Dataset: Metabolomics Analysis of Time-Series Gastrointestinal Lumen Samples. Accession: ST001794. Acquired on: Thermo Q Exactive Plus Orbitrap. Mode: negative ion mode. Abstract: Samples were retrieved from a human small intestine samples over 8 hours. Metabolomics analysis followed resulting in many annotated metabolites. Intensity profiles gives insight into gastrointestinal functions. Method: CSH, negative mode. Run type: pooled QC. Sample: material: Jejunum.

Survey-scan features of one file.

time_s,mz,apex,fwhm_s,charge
452,872.6827,1.1e5,2,-
452,795.5935,1.1e5,5,-
453,826.6763,3.4e5,5,1
453,557.4927,1.8e5,4,-
453,137.0260,1.7e5,7,-
454,370.2427,1.2e5,2,-
454,135.0344,2.6e5,2,-
455,227.2007,1.3e5,8,-
455,655.5506,8.3e5,5,1
455,212.1351,3.3e5,5,-
455,330.9989,1.4e5,3,-
455,631.5062,3.4e5,4,1
456,310.9012,2.0e5,3,-
456,439.2820,1.9e5,3,-
456,578.4154,1.2e5,5,-
457,135.0344,1.9e5,5,-
457,213.0187,1.3e5,5,-
457,291.0429,1.2e5,11,-
457,508.9349,1.2e5,4,-
457,129.0906,1.1e5,3,-
457,667.5509,3.6e5,4,-
457,213.1334,1.5e5,12,-
457,297.1520,1.2e5,17,-
457,300.9114,1.1e5,6,-
458,657.5218,9.8e5,5,1
459,683.5728,2.5e5,3,-
459,336.9089,1.5e5,7,-
459,683.5375,1.9e5,5,-
459,148.1117,1.6e5,4,-
460,707.5821,4.5e5,4,1
460,212.0469,1.7e5,3,-
460,819.6371,1.5e5,2,-
460,684.5411,1.4e5,4,1
460,508.3477,1.3e5,2,-
460,256.0820,1.1e5,11,-
460,334.1057,1.1e5,12,-
460,469.2100,1.1e5,2,-
460,116.9270,1.4e5,3,-
460,212.0517,2.1e5,6,-
460,214.0651,1.7e5,4,-
461,137.0260,2.0e5,4,-
462,682.5916,5.1e5,4,1
462,707.6376,1.7e5,3,-
462,709.6094,1.4e5,3,-
462,445.3529,1.3e5,3,-
462,706.6341,2.3e5,4,-
462,230.0480,2.1e5,7,-
462,239.0948,1.2e5,2,-
463,157.0855,1.4e5,5,-
463,135.0343,2.2e5,3,-
463,196.0239,1.2e5,3,-
463,656.5743,6.9e5,5,-
463,141.0090,1.3e5,3,-
463,666.6028,1.1e5,3,-
464,658.5723,2.1e5,6,-
464,718.6108,1.6e5,4,1
465,680.6179,3.4e5,5,1
465,657.5771,3.0e5,5,-
465,212.9261,2.4e5,5,-
465,292.8906,2.3e5,50,-
465,282.2509,1.7e5,3,-
466,211.2260,2.0e5,3,-
466,140.9844,1.6e5,3,-
466,379.2674,1.1e5,7,-
466,212.1273,1.1e6,3,-
466,121.0279,1.3e5,5,-
467,707.5963,1.9e5,7,1
467,276.9908,1.8e5,7,-
467,414.8860,1.3e5,2,-
467,344.1344,1.7e5,1,-
468,705.5514,1.7e5,5,-
469,116.9709,2.8e5,27,-
469,492.3606,1.5e5,8,-
469,549.5602,1.4e5,5,-
469,215.0812,1.2e5,5,-
469,620.4614,1.1e5,2,-
470,142.0187,7.9e5,20,-
470,212.0519,2.0e5,4,-
470,292.9450,1.2e5,2,-
470,218.9624,1.2e5,3,-
470,370.8675,1.2e5,6,-
471,148.1117,1.6e5,6,-
471,141.0090,1.4e5,2,-
471,404.8959,1.3e5,3,-
473,139.0055,3.4e5,9,-
474,212.9262,2.2e5,4,-
475,156.9421,1.8e5,1,-
476,212.0960,2.4e5,5,-
476,212.0483,2.3e5,5,-
476,212.1026,1.6e5,2,-
476,213.1343,1.4e5,7,-
477,137.0260,2.1e5,3,-
477,212.9261,2.5e5,4,-
477,211.2263,2.4e5,3,-
477,288.9079,1.7e5,3,-
478,212.0215,4.3e5,2,-
478,658.5895,1.3e5,2,-
479,212.0516,2.3e5,5,-
479,414.8860,1.5e5,7,-
480,897.6809,2.5e5,3,-
480,282.2511,1.5e5,5,-
480,578.4158,1.2e5,5,-
480,256.0820,1.2e5,6,-
480,873.6375,2.7e5,3,1
480,316.1032,2.0e5,16,-
480,819.6382,1.9e5,6,-
480,135.0343,1.8e5,2,-
480,220.0191,1.3e5,2,-
480,795.5934,1.1e5,9,-
481,898.6850,1.8e5,3,-
481,297.9967,1.5e5,8,-
481,702.6165,1.3e5,2,-
481,297.1520,1.2e5,4,-
481,286.1107,1.1e5,3,-
482,212.0211,8.4e5,8,-
482,212.1339,6.4e5,2,-
482,671.5932,2.1e5,5,-
482,212.0976,1.8e5,7,-
482,447.2172,1.3e5,4,-
483,694.6342,2.3e5,3,-
483,672.5881,1.5e5,4,-
483,292.9452,1.4e5,3,-
483,344.9294,2.0e5,6,-
483,192.9572,1.1e5,3,-
484,470.2672,1.2e5,3,-
484,697.6083,1.2e5,4,-
484,670.5901,4.7e5,5,-
484,139.0055,3.3e5,3,-
484,705.5521,1.9e5,3,-
484,176.9481,1.8e5,15,-
484,440.9477,1.7e5,8,-
484,483.3268,1.6e5,2,-
484,445.3526,1.4e5,6,-
484,394.2870,1.1e5,4,-
485,212.0147,9.9e5,6,-
485,212.0484,1.6e5,7,-
485,146.9644,1.6e5,3,-
485,239.0949,1.3e5,3,-
487,155.9455,1.8e5,2,-
487,212.0960,2.0e5,4,-
487,854.7080,1.5e5,5,-
488,137.0260,2.1e5,5,-
488,344.1345,1.4e5,3,-
488,890.6834,1.3e5,5,1
488,269.0875,1.2e5,2,-
488,914.7280,1.7e5,4,1
488,156.9796,1.3e5,16,-
489,447.2171,1.1e5,4,-
489,139.0055,3.4e5,21,-
490,212.0584,6.1e5,47,-
490,213.1354,1.4e5,8,-
490,129.0906,1.2e5,2,-
491,212.0996,2.1e5,9,-
491,115.9191,1.4e5,2,-
492,659.5378,4.5e5,4,1
492,137.0259,2.0e5,2,-
492,669.5664,1.6e5,4,1
492,434.9312,1.1e5,3,-
492,211.0661,1.2e5,2,-
492,212.0201,1.1e6,3,1
492,683.5818,1.0e6,5,1
493,414.8861,1.6e5,3,-
493,496.8891,1.1e5,5,-
494,284.2668,1.8e5,7,-
495,188.9704,1.1e5,9,-
495,135.0344,2.2e5,8,-
496,141.0217,1.4e5,3,-
496,398.9860,1.2e5,3,-
496,709.5976,2.5e5,5,-
498,116.9270,1.4e5,2,-
498,137.0260,2.4e5,6,-
498,141.0089,1.6e5,4,-
499,213.1336,1.5e5,11,-
499,263.0119,1.4e5,3,-
500,409.2436,1.7e5,3,-
500,795.5939,1.2e5,5,-
501,286.1106,1.3e5,6,-
501,684.6054,4.9e5,5,1
501,708.6501,2.7e5,5,1
501,121.0279,1.2e5,3,-
502,119.0236,1.2e5,2,-
502,300.9112,1.1e5,9,-
502,212.1334,9.6e5,3,-
502,212.0959,2.7e5,2,-
502,140.9856,1.8e5,4,-
502,211.2238,1.8e5,2,-
503,135.0344,1.9e5,3,-
503,137.0259,2.4e5,4,-
503,115.9191,1.7e5,8,-
504,478.9325,1.1e5,9,-
504,212.1271,8.7e5,3,-
504,508.9352,1.5e5,7,-
505,148.1117,1.5e5,2,-
505,352.9278,1.2e5,2,-
505,212.0212,6.3e5,3,-
505,849.6372,2.4e5,4,1
505,873.6806,2.2e5,5,1
505,370.8676,1.4e5,9,-
505,292.9452,1.2e5,3,-
506,213.1327,1.5e5,7,-
